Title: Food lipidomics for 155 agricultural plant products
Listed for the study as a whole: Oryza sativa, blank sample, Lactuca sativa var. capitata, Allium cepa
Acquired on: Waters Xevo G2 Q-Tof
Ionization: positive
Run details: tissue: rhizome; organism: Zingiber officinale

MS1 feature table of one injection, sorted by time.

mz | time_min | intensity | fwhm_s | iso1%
1448.967 | 6.77 | 1.5e3 | 7 | -
1217.907 | 6.77 | 1.4e3 | 7 | -
871.709 | 6.77 | 1.3e3 | 5 | -
1096.832 | 6.77 | 1.1e3 | 4 | -
1157.870 | 6.77 | 8.7e2 | 5 | -
1065.818 | 6.77 | 7.8e2 | 8 | -
760.570 | 6.77 | 6.8e2 | 5 | -
1378.009 | 6.77 | 5.0e2 | 1 | -
1108.831 | 6.77 | 4.5e2 | 12 | -
874.728 | 6.77 | 3.7e2 | 4 | -
782.570 | 6.78 | 1.3e3 | 17 | -
391.283 | 6.78 | 1.2e3 | 14 | -
1155.859 | 6.78 | 1.1e3 | 3 | -
1154.809 | 6.78 | 9.8e2 | 3 | -
1057.802 | 6.78 | 9.3e2 | 3 | -
1200.895 | 6.78 | 7.2e2 | 7 | -
1204.898 | 6.78 | 6.8e2 | 1 | -
1169.875 | 6.78 | 6.5e2 | 7 | -
171.150 | 6.78 | 6.4e2 | 8 | -
1101.842 | 6.78 | 5.5e2 | 9 | -
1112.858 | 6.78 | 5.2e2 | 9 | -
1281.956 | 6.78 | 4.1e2 | 7 | -
190.961 | 6.78 | 3.6e2 | 4 | -
1160.883 | 6.78 | 3.6e2 | 12 | -
1469.945 | 6.78 | 3.4e2 | 6 | -
1138.841 | 6.79 | 1.7e3 | 7 | -
708.650 | 6.79 | 1.2e3 | 5 | -
1282.921 | 6.79 | 6.8e2 | 3 | -
1219.889 | 6.79 | 6.0e2 | 2 | -
1112.833 | 6.79 | 4.2e2 | 6 | -
670.633 | 6.79 | 3.9e2 | 5 | -
1361.977 | 6.79 | 3.4e2 | 10 | -
170.130 | 6.80 | 1.0e3 | 3 | -
414.299 | 6.80 | 5.5e2 | 7 | -
756.538 | 6.80 | 3.4e2 | 8 | -
870.699 | 6.81 | 1.6e3 | 7 | -
1111.843 | 6.81 | 1.3e3 | 14 | -
1065.804 | 6.81 | 9.2e2 | 6 | -
1168.858 | 6.81 | 8.4e2 | 7 | -
858.677 | 6.81 | 6.5e2 | 4 | -
